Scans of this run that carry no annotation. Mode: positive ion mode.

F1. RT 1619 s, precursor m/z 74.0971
56.0502 43
57.0342 17
57.0454 6
57.0705 1
70.0657 1
74.0969 100

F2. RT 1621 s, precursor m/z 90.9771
65.0391 15
73.0846 100

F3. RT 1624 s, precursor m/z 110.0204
68.9939 3
69.0453 12
72.9376 3
77.9992 53
87.0044 100
89.0088 2
90.9481 3
93.0452 2
96.0096 5
110.0201 5

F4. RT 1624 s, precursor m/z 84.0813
55.0550 2
56.0502 25
57.0535 2
67.0547 2
84.0812 100

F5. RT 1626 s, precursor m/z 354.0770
62.9823 16
104.0086 9
104.9925 23
132.9871 85
146.0186 11
216.0239 13
226.0680 9
244.0786 39
336.0656 28
354.0762 100

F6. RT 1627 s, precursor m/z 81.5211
53.0393 14
54.0345 100
54.8959 11
56.9654 14
67.0419 15
73.0353 12
79.0547 68

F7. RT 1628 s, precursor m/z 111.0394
57.9354 2
78.9994 16
83.0608 1
88.0046 100
97.0098 20
98.9618 1
100.0139 1

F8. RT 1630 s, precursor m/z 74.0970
56.0502 43
57.0342 18
57.0454 6
57.0705 1
70.0657 1
74.0969 100

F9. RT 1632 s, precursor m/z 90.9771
65.0392 21
71.0687 4
73.0846 100
79.9637 3

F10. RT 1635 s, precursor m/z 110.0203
68.0500 2
69.0453 12
72.9376 4
77.9992 53
87.0044 100
90.9480 3
93.0451 2
96.0096 4
98.0136 3
110.0202 7

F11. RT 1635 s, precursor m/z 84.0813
55.0548 2
56.0501 25
57.0534 1
67.0548 2
69.0578 1
82.0654 1
84.0811 100

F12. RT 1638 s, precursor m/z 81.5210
53.0392 20
54.0345 100
56.9654 11
67.0422 18
79.0546 95

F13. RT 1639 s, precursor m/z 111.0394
57.9355 1
78.9993 14
83.0608 1
88.0046 100
97.0098 20
100.0139 1

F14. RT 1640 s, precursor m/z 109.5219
69.0452 13
72.9375 4
74.9980 3
77.9992 64
82.0656 3
86.0067 3
87.0044 100
89.0085 4
96.0095 5
98.0139 6

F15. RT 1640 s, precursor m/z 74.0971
56.0502 42
57.0342 16
57.0454 6
57.0706 2
70.0657 1
74.0969 100

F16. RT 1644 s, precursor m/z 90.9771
55.9932 2
57.0537 2
65.0390 14
71.0688 5
73.0846 100

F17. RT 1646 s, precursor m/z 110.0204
68.9939 2
69.0453 12
72.9375 3
74.9981 2
77.9992 54
82.0655 2
87.0044 100
90.9480 3
96.0098 4
110.0201 3

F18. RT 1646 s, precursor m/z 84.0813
55.0549 2
56.0502 23
57.0535 1
67.0548 1
82.0655 1
84.0812 100

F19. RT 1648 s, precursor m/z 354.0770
62.9823 13
104.0086 10
104.9925 23
132.9870 81
146.0183 10
216.0241 14
226.0685 9
244.0783 34
336.0656 22
354.0762 100

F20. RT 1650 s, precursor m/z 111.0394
57.9354 1
78.9993 14
83.0608 1
88.0046 100
97.0098 19
98.9613 2

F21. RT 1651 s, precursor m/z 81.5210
53.0392 20
54.0345 100
67.0423 25
72.9095 11
75.0909 12
79.0547 62
79.9471 10

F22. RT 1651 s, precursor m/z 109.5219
68.0500 4
69.0453 14
72.9376 4
74.9981 3
77.9992 50
82.0656 4
86.0067 3
87.0044 100
96.0095 4
98.0138 6

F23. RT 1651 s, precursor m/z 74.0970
56.0502 41
57.0342 16
57.0454 6
57.0706 1
70.0657 1
74.0969 100

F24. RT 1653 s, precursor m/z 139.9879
57.9355 34
70.0656 3
81.0451 3
98.0716 9
98.9616 15
99.0553 1
116.9720 100
122.0717 5
126.9674 4
139.9877 25

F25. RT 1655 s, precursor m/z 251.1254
59.0498 10
64.9780 10
71.9912 5
73.0371 5
81.0703 10
89.0602 8
95.0856 6
121.1015 5
162.9406 8
251.1239 100

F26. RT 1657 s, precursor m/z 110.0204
69.0453 13
72.9375 3
77.9992 52
82.0654 2
83.0608 3
87.0044 100
90.9480 3
93.0450 3
96.0097 4
110.0203 5

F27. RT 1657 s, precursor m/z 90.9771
64.9156 2
65.0391 15
73.0846 100

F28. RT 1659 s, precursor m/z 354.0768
62.9824 15
104.0085 8
104.9925 19
132.9871 81
146.0185 13
216.0239 12
226.0674 10
244.0786 36
336.0651 20
354.0763 100

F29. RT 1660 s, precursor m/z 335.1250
62.9823 16
64.9780 8
68.9226 5
70.9442 8
335.1231 100

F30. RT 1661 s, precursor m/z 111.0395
57.9354 1
78.9994 13
83.0608 1
88.0046 100
97.0098 22
98.9617 1
100.0144 2

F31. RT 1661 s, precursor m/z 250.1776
87.0443 5
134.0326 67
136.0613 47
148.0610 17
164.9202 22
186.0074 7
204.0198 7
232.0830 22
250.1811 100

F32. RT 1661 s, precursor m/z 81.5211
53.0391 21
54.0346 100
56.9653 16
67.0422 14
79.0547 98

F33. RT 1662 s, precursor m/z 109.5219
65.9930 3
69.0453 11
72.9376 4
74.9981 3
77.9992 55
82.0656 4
87.0044 100
89.0088 4
96.0097 4
98.0139 6

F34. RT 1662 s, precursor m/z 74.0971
56.0502 42
57.0342 17
57.0454 6
57.0705 1
70.0657 1
74.0969 100

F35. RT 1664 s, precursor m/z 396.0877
62.9824 18
104.0083 12
104.9925 42
132.9872 13
144.0396 10
172.0342 8
216.0238 41
286.0892 5
336.0655 100
396.0869 58

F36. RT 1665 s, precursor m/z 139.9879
57.9354 38
70.0656 4
81.0451 3
95.0606 1
98.0715 8
98.9615 13
116.9719 100
122.0713 5
126.9676 4
139.9877 20

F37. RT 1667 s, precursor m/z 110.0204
69.0453 12
72.9377 4
77.9992 52
87.0044 100
90.9481 2
92.0497 2
93.0450 2
96.0096 5
98.0139 2
110.0203 5

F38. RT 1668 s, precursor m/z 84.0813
55.0549 2
56.0502 24
57.0534 1
67.0547 2
84.0812 100

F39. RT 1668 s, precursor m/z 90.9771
65.0392 20
71.0056 6
71.0692 4
73.0846 100

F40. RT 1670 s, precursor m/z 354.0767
62.9824 15
104.0084 8
104.9925 21
132.9871 79
146.0186 10
216.0237 13
226.0682 8
244.0785 37
336.0658 18
354.0761 100

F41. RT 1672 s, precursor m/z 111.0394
57.9354 2
78.9993 15
83.0608 2
88.0045 100
97.0098 19
98.9615 1

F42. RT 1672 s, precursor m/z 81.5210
53.0392 17
54.0343 72
56.9653 18
67.0424 17
79.0546 100

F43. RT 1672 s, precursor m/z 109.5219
69.0452 11
72.9375 4
74.9982 4
77.9992 58
82.0655 4
86.0069 3
87.0044 100
90.9481 4
96.0097 4
98.0138 5

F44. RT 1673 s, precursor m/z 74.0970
56.0502 42
57.0342 16
57.0454 6
57.0706 1
70.0657 1
74.0969 100

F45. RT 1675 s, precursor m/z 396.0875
62.9823 20
104.0084 11
104.9924 38
132.9871 13
144.0392 13
172.0345 8
216.0237 41
286.0891 4
336.0655 100
396.0866 49

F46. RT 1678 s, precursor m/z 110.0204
68.9939 2
69.0452 9
72.9375 5
77.9992 56
87.0043 100
90.9481 3
96.0096 4
98.0138 3
99.0136 2
110.0201 5

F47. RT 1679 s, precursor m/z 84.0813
55.0550 2
56.0501 25
57.0534 1
67.0548 2
84.0811 100

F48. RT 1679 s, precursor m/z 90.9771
65.0391 12
71.0689 6
73.0846 100

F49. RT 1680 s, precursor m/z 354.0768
62.9823 16
104.0084 10
104.9925 27
132.9871 92
146.0184 13
216.0237 13
226.0688 9
244.0785 39
336.0653 23
354.0762 100

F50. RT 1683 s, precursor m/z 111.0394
57.9354 2
78.9994 16
83.0608 1
88.0046 100
97.0098 18
98.9615 1
100.0147 2

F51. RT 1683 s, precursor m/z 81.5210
50.0518 10
53.0392 18
54.0345 96
56.9655 23
67.0423 18
79.0547 100

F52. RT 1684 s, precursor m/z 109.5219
69.0453 11
72.9374 3
74.9980 4
77.9992 55
82.0655 5
86.0068 4
87.0044 100
90.9481 3
96.0094 3
98.0138 6

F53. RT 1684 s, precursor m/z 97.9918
53.0393 5
55.0185 5
55.0548 12
56.0501 24
56.9655 100
57.0453 20
70.0657 64
80.0501 7
81.0450 19
81.0703 3

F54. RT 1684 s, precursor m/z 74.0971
56.0502 40
57.0342 16
57.0454 5
57.0705 1
70.0657 1
74.0969 100

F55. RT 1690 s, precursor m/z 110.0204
68.9940 2
69.0453 10
72.9376 4
74.9981 2
77.9992 52
87.0044 100
90.9480 2
93.0453 3
96.0095 4
110.0201 4

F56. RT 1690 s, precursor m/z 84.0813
55.0550 2
56.0502 26
57.0535 2
67.0548 2
82.0655 1
84.0812 100

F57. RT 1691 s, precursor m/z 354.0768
62.9823 17
104.0086 9
104.9925 23
132.9871 83
146.0186 11
216.0235 14
226.0678 8
244.0783 39
336.0659 28
354.0762 100

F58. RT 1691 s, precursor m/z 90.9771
62.9825 3
65.0390 13
73.0846 100
90.9767 3

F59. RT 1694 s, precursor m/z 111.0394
57.9354 2
78.9994 13
83.0607 1
88.0045 100
97.0097 19
98.9614 2
100.0144 2

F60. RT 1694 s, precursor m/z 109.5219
68.0500 3
69.0452 12
72.9375 4
74.9981 5
77.9992 50
82.0655 4
87.0043 100
89.0085 4
96.0094 4
98.0137 6

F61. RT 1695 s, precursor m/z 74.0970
56.0501 42
57.0341 17
57.0454 5
57.0706 1
70.0656 1
74.0969 100

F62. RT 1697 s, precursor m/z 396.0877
62.9823 20
104.0086 13
104.9924 34
132.9868 13
144.0394 8
172.0339 10
216.0237 32
286.0884 5
336.0656 100
396.0865 50

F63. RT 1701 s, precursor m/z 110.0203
69.0453 7
72.9376 4
74.9981 2
77.9992 54
82.0656 2
83.0609 2
87.0044 100
90.9481 4
96.0095 5
110.0200 5

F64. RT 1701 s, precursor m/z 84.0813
55.0549 2
56.0502 25
57.0534 1
67.0547 2
82.0654 1
84.0811 100

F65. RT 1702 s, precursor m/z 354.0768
62.9824 17
104.0087 12
104.9924 24
132.9871 90
146.0187 12
216.0239 15
226.0675 11
244.0785 37
336.0653 23
354.0762 100

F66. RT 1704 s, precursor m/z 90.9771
65.0392 18
71.0691 7
72.0814 3
73.0846 100

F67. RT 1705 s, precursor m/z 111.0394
57.9354 1
69.9940 1
78.9994 16
83.0608 1
88.0046 100
97.0098 19
98.9617 1
100.0144 2

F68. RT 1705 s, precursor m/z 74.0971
56.0502 43
57.0342 18
57.0454 6
57.0705 1
70.0657 1
74.0969 100

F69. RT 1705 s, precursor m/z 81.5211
53.0393 31
54.0345 100
56.9655 21
67.0422 27
79.0547 83

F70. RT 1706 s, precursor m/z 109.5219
69.0453 10
72.9375 5
74.9981 4
77.9992 55
82.0658 4
87.0044 100
89.0087 4
90.9481 4
96.0096 4
98.0139 6

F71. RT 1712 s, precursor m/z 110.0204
68.0500 3
69.0453 10
72.9375 4
77.9992 48
87.0044 100
90.9482 3
92.0498 2
93.0452 3
96.0097 4
110.0201 4

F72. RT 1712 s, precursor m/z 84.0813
55.0549 2
56.0502 25
57.0536 1
67.0549 2
84.0812 100

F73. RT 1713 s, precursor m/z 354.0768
62.9823 15
104.0085 9
104.9924 20
132.9871 86
146.0187 10
216.0239 13
226.0679 10
244.0785 35
336.0659 22
354.0761 100

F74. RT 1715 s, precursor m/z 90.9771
53.0292 3
54.9275 3
61.9734 3
65.0390 14
70.0026 3
71.0689 4
73.0845 100

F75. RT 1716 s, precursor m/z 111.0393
57.9354 1
78.9994 15
83.0608 1
88.0046 100
97.0098 21
98.9616 1
100.0137 1

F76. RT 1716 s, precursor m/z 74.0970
56.0501 42
57.0341 18
57.0454 6
57.0705 1
70.0656 1
74.0969 100

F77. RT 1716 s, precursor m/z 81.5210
54.0346 100
56.9652 22
67.0422 20
79.0547 93

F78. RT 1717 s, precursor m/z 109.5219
69.0453 14
72.9376 5
74.9982 4
77.9992 61
82.0655 5
86.0067 3
87.0044 100
90.9479 4
96.0095 5
98.0138 6

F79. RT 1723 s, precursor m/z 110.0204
68.9938 3
69.0453 12
72.9376 5
77.9992 55
87.0044 100
90.9478 3
93.0449 2
96.0095 4
99.0139 4
110.0202 7

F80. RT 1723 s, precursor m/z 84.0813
55.0549 2
56.0502 26
57.0535 2
67.0548 2
69.0579 1
84.0812 100

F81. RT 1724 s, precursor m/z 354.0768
62.9824 16
104.0086 7
104.9925 22
132.9871 83
146.0186 12
216.0237 15
226.0676 9
244.0784 39
336.0653 21
354.0763 100

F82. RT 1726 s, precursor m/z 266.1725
77.9257 3
109.8938 3
162.0926 3
266.1711 100

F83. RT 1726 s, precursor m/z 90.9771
65.0392 18
71.0689 4
73.0846 100

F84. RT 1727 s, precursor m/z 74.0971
56.0502 41
57.0342 17
57.0454 5
57.0705 1
70.0657 1
74.0969 100

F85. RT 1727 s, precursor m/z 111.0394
57.9355 2
78.9994 14
83.0607 1
88.0046 100
97.0098 17
98.9617 1
100.0139 1

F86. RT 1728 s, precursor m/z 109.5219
68.0499 2
69.0453 10
72.9375 4
77.9992 57
82.0653 4
86.0067 4
87.0044 100
89.0086 4
96.0097 3
98.0138 6

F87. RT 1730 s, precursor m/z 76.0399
56.0501 2
58.0294 15
58.0658 100
59.0372 67
59.0736 2
76.0398 83

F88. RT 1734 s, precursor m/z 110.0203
68.9938 2
69.0452 11
72.9375 6
74.9981 2
77.9992 58
83.0609 2
87.0043 100
90.9481 3
96.0097 5
110.0201 5

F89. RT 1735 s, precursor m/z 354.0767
62.9824 15
104.0086 10
104.9924 23
132.9871 89
146.0190 10
216.0242 14
226.0675 9
244.0786 41
336.0660 28
354.0762 100

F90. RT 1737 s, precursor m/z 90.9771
65.0390 18
71.0688 7
73.0846 100

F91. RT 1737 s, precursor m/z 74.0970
56.0501 40
57.0341 18
57.0454 5
57.0705 1
70.0657 1
74.0969 100

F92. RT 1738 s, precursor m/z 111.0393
57.9354 2
69.9940 1
78.9993 14
83.0607 2
88.0046 100
97.0098 21
98.9616 1
100.0141 1

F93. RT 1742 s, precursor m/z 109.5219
69.0452 10
72.9376 4
74.9979 4
77.9992 52
82.0655 4
87.0043 100
90.9481 3
93.0451 3
96.0094 4
98.0137 4

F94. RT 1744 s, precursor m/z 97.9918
53.0393 9
55.0185 4
55.0548 12
56.0501 20
56.9655 100
57.0454 23
70.0657 58
70.9706 7
80.0500 11
81.0451 18

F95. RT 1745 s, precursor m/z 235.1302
64.9781 7
81.0704 6
119.0852 7
128.1559 5
170.9245 8
171.0332 5
193.9421 9
211.9514 9
217.1949 5
235.1299 100

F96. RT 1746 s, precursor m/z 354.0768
62.9823 17
104.0085 11
104.9924 21
132.9871 88
146.0189 13
216.0241 15
226.0676 8
244.0786 36
336.0658 26
354.0761 100

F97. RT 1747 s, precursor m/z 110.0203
68.0500 2
69.0453 9
72.9376 3
77.9992 51
87.0044 100
90.9479 3
92.0498 2
93.0450 3
96.0094 3
110.0201 6

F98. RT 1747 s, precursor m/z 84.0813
55.0549 2
56.0501 26
57.0534 1
67.0548 2
84.0811 100

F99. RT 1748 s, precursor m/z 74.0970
56.0501 42
57.0341 16
57.0454 6
57.0705 1
70.0657 1
74.0969 100

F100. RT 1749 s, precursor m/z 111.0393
57.9353 2
69.9939 1
78.9993 14
83.0607 1
88.0045 100
97.0097 19
98.9615 1

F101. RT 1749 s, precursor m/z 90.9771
65.0389 13
71.0688 6
73.0846 100

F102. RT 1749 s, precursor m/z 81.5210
53.0392 18
54.0345 100
56.9654 20
67.0421 16
79.0546 76

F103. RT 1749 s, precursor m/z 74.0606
56.0501 74
57.0341 28
57.0454 10
57.0705 2
70.0656 2
70.9407 1
74.0605 100

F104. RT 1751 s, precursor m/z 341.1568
55.0549 1
60.9225 1
62.9822 3
64.9779 5
69.0706 1
195.0621 3
213.0730 11
237.1082 14
299.1075 4
341.1559 100

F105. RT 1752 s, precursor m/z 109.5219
69.0452 10
72.9375 4
74.9982 3
77.9992 54
82.0655 4
87.0044 100
89.0086 3
93.0451 3
96.0096 7
98.0138 5

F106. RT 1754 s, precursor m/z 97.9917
53.0391 5
54.0345 4
55.0548 11
56.0501 24
56.9655 100
57.0454 28
70.0656 53
80.0500 10
81.0451 17
81.0700 4

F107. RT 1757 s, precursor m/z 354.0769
62.9824 14
104.0087 7
104.9925 24
132.9871 78
146.0186 10
216.0245 10
226.0682 8
244.0785 35
336.0656 24
354.0761 100

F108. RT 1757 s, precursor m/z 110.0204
68.0499 3
69.0452 11
72.9376 5
77.9992 57
87.0044 100
90.9479 4
93.0450 3
96.0095 5
98.0138 3
110.0202 4

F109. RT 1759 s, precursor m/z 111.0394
57.9355 2
78.9994 16
83.0608 1
88.0046 100
97.0098 19
98.9616 1

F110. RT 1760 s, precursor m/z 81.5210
53.0392 34
54.0344 79
56.9654 34
67.0422 24
79.0547 100

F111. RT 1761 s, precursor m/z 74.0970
56.0502 41
57.0342 17
57.0454 6
57.0704 1
70.0657 1
74.0969 100

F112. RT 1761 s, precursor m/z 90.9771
62.9820 2
65.0393 16
73.0846 100

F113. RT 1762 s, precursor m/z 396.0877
62.9823 17
104.0085 14
104.9925 40
132.9871 14
144.0391 8
172.0339 8
216.0238 36
286.0890 4
336.0656 100
396.0869 51

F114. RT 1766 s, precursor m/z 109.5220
65.9928 3
69.0453 10
72.9376 5
77.9992 50
82.0653 3
86.0068 3
87.0044 100
89.0085 4
96.0095 5
98.0137 5

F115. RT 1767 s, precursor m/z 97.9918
55.0548 12
56.0500 14
56.9654 100
57.0454 24
70.0290 3
70.0656 56
71.0404 5
80.0497 4
81.0337 3
81.0450 18

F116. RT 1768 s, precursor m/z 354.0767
62.9824 15
104.0086 8
104.9924 25
132.9871 93
146.0185 10
216.0234 14
226.0679 8
244.0783 37
336.0660 22
354.0761 100

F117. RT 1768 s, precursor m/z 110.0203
69.0453 10
72.9376 4
77.9992 58
87.0043 100
90.9481 4
92.0497 2
96.0094 3
98.0138 3
99.0136 3
110.0202 7

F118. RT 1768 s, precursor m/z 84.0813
55.0549 2
56.0502 24
57.0536 1
67.0548 2
84.0812 100

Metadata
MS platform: Q Exactive Plus
Study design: Large intestine tissue from mice infected with Trypanosoma cruzi (acute stage) or uninfected was profiled by untargeted metabolomics. Infected mice were treated for 10 days with carnitine, benznidazole or vehicle to see how treatment changes the gut metabolome.
Sample: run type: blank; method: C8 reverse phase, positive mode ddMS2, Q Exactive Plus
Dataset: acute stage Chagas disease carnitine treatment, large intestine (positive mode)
